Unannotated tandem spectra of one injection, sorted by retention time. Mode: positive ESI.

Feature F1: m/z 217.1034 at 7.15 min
217.1041:100 120.0676:15 135.0794:11 97.0667:10 133.9121:10 98.9617:9 137.9250:7 209.9853:7 190.1202:5

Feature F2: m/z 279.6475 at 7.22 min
184.0718:100 125.0003:49 240.1003:46 104.1042:44 228.9756:36 81.0703:23 180.9554:22 271.1519:22 154.9408:22 198.9682:21 216.9803:17 118.9199:14 142.1288:11 167.0467:11 224.0999:11 162.9442:11 195.9527:11 86.0976:10

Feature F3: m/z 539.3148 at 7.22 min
483.2474:100 539.3147:64 104.1067:52 184.0707:16 484.2534:13 337.2039:11 337.2726:10 146.9809:9 86.0951:9 495.3065:8 338.2757:6 502.3253:5 473.1925:4 499.2074:4 537.3232:4 483.1915:3 510.2960:3 124.9968:3

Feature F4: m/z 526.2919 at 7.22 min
523.3456:100 184.0733:67 526.2961:56 186.0782:37 104.1043:20 124.9977:19 185.0734:17 524.3149:17 523.7979:12 385.2698:12 524.3445:12 211.0752:11 271.0717:11 340.2822:10 97.0667:9 198.9828:8 508.2802:8 505.2447:8

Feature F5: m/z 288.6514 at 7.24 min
240.1021:100 184.0721:84 256.0082:56 81.0706:53 214.9379:45 181.0244:37 244.0755:36 124.9984:27 104.1081:25 274.0137:24 201.9320:24 246.9896:24 187.1575:23 257.0984:23 165.0986:21 123.1169:21 182.9878:21 228.0599:21

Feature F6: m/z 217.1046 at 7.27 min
217.1057:100 185.1057:11 192.9610:11 109.1011:10 74.9297:10 157.0470:8 176.9508:7 135.9187:6 140.1663:6

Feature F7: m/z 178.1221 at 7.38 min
178.1245:100 119.0032:10 156.9760:5

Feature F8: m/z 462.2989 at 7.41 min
462.3032:100 411.3524:28 149.0975:27 425.3401:19 290.2906:18 133.1019:18 459.3003:17 273.6996:15 119.0870:15 213.1644:14 247.2496:13 307.1958:13 443.2733:12 325.2751:12 130.0545:11 183.1454:11 136.0700:11 314.1369:11

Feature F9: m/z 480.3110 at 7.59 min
308.2919:100 480.3116:27 436.3116:16 478.2732:10 339.2885:10 310.2953:9 477.2607:8 450.3648:7 269.0570:7 176.9937:6 79.0551:6 309.2946:6 139.0757:6 325.2727:6 393.3216:6 161.1365:5 360.3235:5 165.0906:5

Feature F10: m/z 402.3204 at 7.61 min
402.3211:100 385.3067:75 324.2925:23 282.2827:21 264.2733:20 265.2586:18 386.3205:12 342.3032:9 135.1190:9 147.1181:7 81.0684:6 102.0568:6 175.1519:6 275.2039:6 240.2679:6 283.2909:5 400.2094:5 177.1615:5

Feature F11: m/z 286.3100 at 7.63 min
268.3005:100 286.3120:68 269.2971:33 154.9391:18 115.0477:12 256.1278:10 268.1593:10 137.1100:9 251.0672:9 270.9996:8 222.8924:7 284.2590:7 142.0098:5

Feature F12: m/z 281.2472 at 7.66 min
97.0995:100 245.2262:88 109.0995:87 95.0845:83 263.2351:78 149.1328:69 107.0846:67 190.9592:60 81.0697:55 136.9295:53 121.1046:50 228.9187:49 175.1438:48 136.1224:47 197.1542:47 248.8305:47 141.0910:45 135.1161:41

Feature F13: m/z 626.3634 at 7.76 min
626.3666:100 286.0659:45 292.2998:30 623.0204:17 293.3013:14 534.3214:14 431.3242:10 287.0676:9 213.1089:7 305.1048:6 299.2560:6 337.2145:6 184.0246:6 284.2836:6 285.1497:6 243.0279:6 507.3683:6 535.3102:6

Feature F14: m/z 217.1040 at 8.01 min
217.1066:100 195.1075:18 173.9804:4

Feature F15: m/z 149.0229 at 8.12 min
149.0229:100 121.0290:28

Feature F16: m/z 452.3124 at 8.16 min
452.3167:100 280.3009:34 281.3072:17 95.0832:11 415.3241:8 391.2805:7 199.1607:7 206.1613:7 133.0851:7 135.0784:7 395.1333:6 447.0750:6 123.0434:6 192.0942:6 223.1445:6 123.1179:5 173.0829:5 196.1463:5

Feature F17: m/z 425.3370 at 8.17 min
425.3386:100 85.0277:92 380.2983:76 189.1630:68 407.3251:67 155.0124:66 177.1310:66 183.0450:66 201.0624:64 309.2657:58 176.8902:50 231.1717:47 407.2505:47 216.0906:46 327.2826:45 423.2779:45 121.1016:43 219.1813:43

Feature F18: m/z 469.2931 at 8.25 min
155.0111:100 469.2963:50 229.0464:39 173.0203:21 98.9850:20 395.2592:11 297.2739:8 453.3330:7 425.3309:6 163.1514:6 159.1156:5 174.0271:5 217.1952:5 201.1630:5 189.1608:4 83.0833:4 454.3394:4 435.3253:4

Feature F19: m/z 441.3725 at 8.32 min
441.3777:100 423.3554:30 161.1363:29 229.1957:29 247.2038:26 187.1489:24 195.1770:19 424.3752:18 162.1357:17 219.1768:17 219.1520:17 439.3573:16 147.1149:15 119.0864:15 133.1016:15 105.0741:15 163.1437:15 227.1841:15

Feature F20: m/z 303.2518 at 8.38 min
154.9450:100 172.9510:95 292.1931:95 85.1042:75 168.1499:63 136.9328:62 118.9165:60 119.9298:55 192.9571:55 163.9548:53 215.0533:52 258.8337:50 301.1458:50 291.1718:48 212.2140:47 95.0855:45 192.1842:45 226.0226:45

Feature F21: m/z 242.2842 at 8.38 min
242.2869:100 186.2198:12 195.1314:10 187.9981:8 218.9793:7 149.0070:5

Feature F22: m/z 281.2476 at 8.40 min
281.2450:100 136.9356:21 154.9491:10 244.8795:8 273.8784:7 130.9890:7 208.0495:7 133.0494:6 148.1153:6 226.0058:6 225.1816:6 246.9728:6 118.9203:6 216.9753:6 184.0679:5 228.9465:5 247.2485:5 133.0814:5

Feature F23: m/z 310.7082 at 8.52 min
299.2003:100 292.2648:67 240.1639:64 308.2059:48 231.1590:44 287.6988:36 249.1670:22 163.1464:19 299.7002:19 266.1578:18 264.2674:18 274.0926:16 292.0973:13 258.1688:12 123.1196:11 299.0677:10 97.9877:10 222.1644:10

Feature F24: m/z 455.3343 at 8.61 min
455.3351:100 453.3326:14 282.2880:10 133.0995:10 115.0383:9 137.0635:8 453.2350:8 259.0961:8 268.0558:8 153.0579:7 117.0710:7 148.0849:7 148.1162:6 218.0845:6 185.0416:6 283.2362:6 356.2840:6 390.2562:6

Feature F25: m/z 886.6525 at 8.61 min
466.3290:100 294.3169:39 467.3332:29 312.3227:11 443.3125:8 448.3225:6 392.2866:5 295.3206:5 385.3034:4 455.3362:4 468.3560:3 886.6435:3 449.3206:3 155.0119:3 468.3269:3 313.3325:2 505.2151:2 450.3200:2

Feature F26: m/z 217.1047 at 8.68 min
217.1051:100 199.0617:10 85.1031:10 171.0674:10 183.1080:10 133.9673:9 175.0864:9 169.9479:8 203.0646:7 107.0697:6 153.0190:6 133.9281:6 192.9684:6 116.9882:5 171.0305:5 191.0026:5

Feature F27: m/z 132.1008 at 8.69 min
86.0968:100 132.1031:61 109.0204:18 113.9654:18 111.0219:15 125.9610:8

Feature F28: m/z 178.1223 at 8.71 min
178.1204:100 118.9954:13 127.1532:13 167.0876:10 176.0960:10 81.0711:8 135.9253:6 155.9734:6 134.0110:5 126.9657:4

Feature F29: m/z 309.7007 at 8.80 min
298.1929:100 307.1983:45 298.7052:37 274.0910:29 251.1707:27 159.0374:20 95.0886:18 287.6841:16 208.1286:16 189.1107:15 240.1585:15 248.1584:14 213.1822:13 118.0397:13 202.8965:13 228.8863:13 239.1559:13 121.0012:12

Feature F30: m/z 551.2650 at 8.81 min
551.2654:100 523.2642:11 436.2282:7 508.2445:5 393.2025:5 408.2227:5 477.2413:4 177.0551:4 451.2487:4 421.1985:3 184.0722:3 450.2351:3 536.2407:3 549.4002:3 524.2808:3 493.2256:2 384.1935:2 378.1805:2

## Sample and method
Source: Mus musculus
MS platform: maXis
Sample: health: autism spectrum disorder model
Title: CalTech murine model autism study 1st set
